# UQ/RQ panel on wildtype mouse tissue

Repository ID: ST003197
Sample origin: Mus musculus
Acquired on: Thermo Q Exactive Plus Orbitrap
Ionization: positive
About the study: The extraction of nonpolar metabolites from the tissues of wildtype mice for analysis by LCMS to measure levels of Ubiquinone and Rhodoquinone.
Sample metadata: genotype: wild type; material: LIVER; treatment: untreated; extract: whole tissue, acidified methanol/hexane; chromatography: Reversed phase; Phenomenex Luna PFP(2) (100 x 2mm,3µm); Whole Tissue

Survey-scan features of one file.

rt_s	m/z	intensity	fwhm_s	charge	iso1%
653	909.516	2.4e4	2	-	-
653	906.490	1.6e4	5	-	-
653	816.554	1.7e4	6	-	-
654	882.502	2.3e4	7	-	-
654	818.445	1.8e4	12	-	-
654	906.479	2.0e4	3	-	-
655	864.433	2.3e4	3	-	-
655	810.584	3.6e4	20	-	-
655	885.536	3.4e4	2	-	-
655	859.535	2.3e4	2	-	-
655	841.446	1.6e4	9	-	-
655	883.505	1.6e4	2	-	-
655	882.490	2.0e4	1	-	-
655	802.465	2.0e4	1	-	-
655	941.476	1.8e4	5	-	-
656	943.494	1.9e4	2	-	-
656	917.462	1.8e4	8	-	-
656	800.455	2.3e4	4	-	-
656	864.446	2.2e4	4	-	-
657	884.503	2.8e4	9	-	-
657	774.435	2.4e4	6	-	-
657	816.567	1.9e4	2	-	-
657	849.471	1.6e4	13	-	-
657	846.461	2.6e4	8	1	75
657	826.465	1.9e4	8	1	63
657	915.457	1.6e4	7	-	-
657	810.604	3.5e4	2	-	-
657	908.496	3.4e4	9	-	-
657	760.585	1.9e4	63	-	-
657	944.482	1.7e4	7	-	-
657	910.500	3.5e4	7	-	-
657	865.448	1.8e4	12	-	-
657	773.442	3.9e4	9	-	-
657	819.447	1.6e4	12	-	-
658	898.474	1.5e4	10	-	-
658	885.518	3.7e4	2	1	72
658	943.478	1.9e4	5	-	-
658	802.486	2.0e4	2	-	-
658	799.449	2.5e4	8	-	-
658	858.432	1.5e4	3	-	-
659	704.586	1.9e4	3	-	-
659	911.506	1.6e4	8	-	-
659	909.502	4.1e4	9	1	59
659	899.476	1.5e4	16	-	-
659	867.462	1.8e4	11	-	-
660	885.518	3.7e4	3	-	-
660	816.568	1.9e4	4	-	-
660	859.537	2.0e4	4	-	-
660	802.488	1.7e4	1	-	-
660	907.513	1.7e4	7	-	-
661	869.464	1.6e4	11	1	84
661	800.465	1.9e4	3	-	-
662	861.559	1.6e4	5	-	-
662	859.557	2.0e4	2	-	-
663	886.555	1.8e4	1	-	-
663	886.532	1.5e4	3	-	-
663	704.587	2.1e4	3	-	-
663	909.514	2.8e4	3	-	-
663	800.473	2.4e4	9	-	-
663	772.588	2.0e4	1	-	-
663	905.591	2.0e4	3	-	-
664	838.559	1.6e4	2	-	-
665	859.552	2.5e4	1	-	-
665	848.469	1.9e4	9	-	-
665	772.581	2.0e4	2	-	-
665	755.555	1.6e4	2	-	-
665	859.547	2.6e4	2	-	-
666	905.598	2.0e4	2	-	-
666	888.580	1.8e4	2	-	-
667	813.534	2.7e4	19	-	-
667	856.489	1.6e4	3	-	-
667	890.529	2.0e4	9	-	-
667	802.482	1.7e4	2	-	-
667	772.593	2.2e4	5	-	-
668	823.461	1.6e4	4	-	-
668	814.537	1.7e4	17	-	-
668	907.509	1.8e4	8	-	-
668	822.443	1.7e4	1	-	-
668	754.564	2.6e4	14	-	-
669	867.483	1.6e4	8	-	-
669	810.583	3.8e4	12	-	-
669	826.478	1.7e4	1	-	-
669	903.577	1.6e4	15	-	-
669	704.576	1.6e4	1	-	-
670	866.465	2.6e4	2	-	-
670	888.582	1.9e4	3	-	-
670	881.508	1.6e4	7	-	-
670	704.572	1.6e4	2	-	-
671	876.564	3.0e4	19	-	-
671	883.511	1.9e4	12	-	-
671	840.430	1.6e4	2	-	-
671	838.551	1.7e4	13	-	-
671	888.567	1.9e4	1	-	-
672	776.556	1.8e4	2	-	-
672	908.508	1.6e4	7	-	-
672	800.483	1.9e4	16	-	-
672	888.584	1.6e4	1	-	-
673	864.450	1.6e4	3	-	-
673	704.573	1.5e4	3	-	-
673	883.520	1.9e4	2	-	-
673	908.509	1.7e4	3	-	-
674	888.579	2.0e4	2	1	67
675	755.555	1.5e4	1	-	-
675	859.531	2.6e4	2	-	-
676	861.543	1.7e4	24	-	-
676	907.506	1.8e4	6	-	-
676	890.526	1.7e4	2	-	-
676	704.589	1.6e4	3	-	-
676	824.468	1.8e4	8	-	-
678	906.474	2.3e4	15	-	-
678	760.599	2.0e4	7	-	-
679	842.462	1.7e4	11	-	-
679	776.550	2.1e4	11	-	-
679	826.491	1.6e4	6	-	-
679	907.496	1.9e4	2	-	-
680	786.619	1.7e4	2	-	-
680	820.439	1.8e4	1	-	-
681	838.550	1.5e4	10	-	-
682	867.483	1.6e4	5	-	-
682	854.581	1.7e4	3	-	-
682	907.510	2.1e4	2	-	-
682	906.479	2.3e4	4	-	-
682	842.463	1.7e4	9	-	-
683	883.511	2.3e4	12	-	-
684	813.535	2.6e4	10	-	-
685	907.497	2.3e4	4	-	-
685	810.583	4.1e4	5	-	-
686	888.580	2.0e4	6	-	-
686	820.457	1.8e4	3	-	-
687	854.582	1.7e4	1	-	-
687	854.561	1.6e4	3	-	-
689	818.579	1.5e4	5	-	-
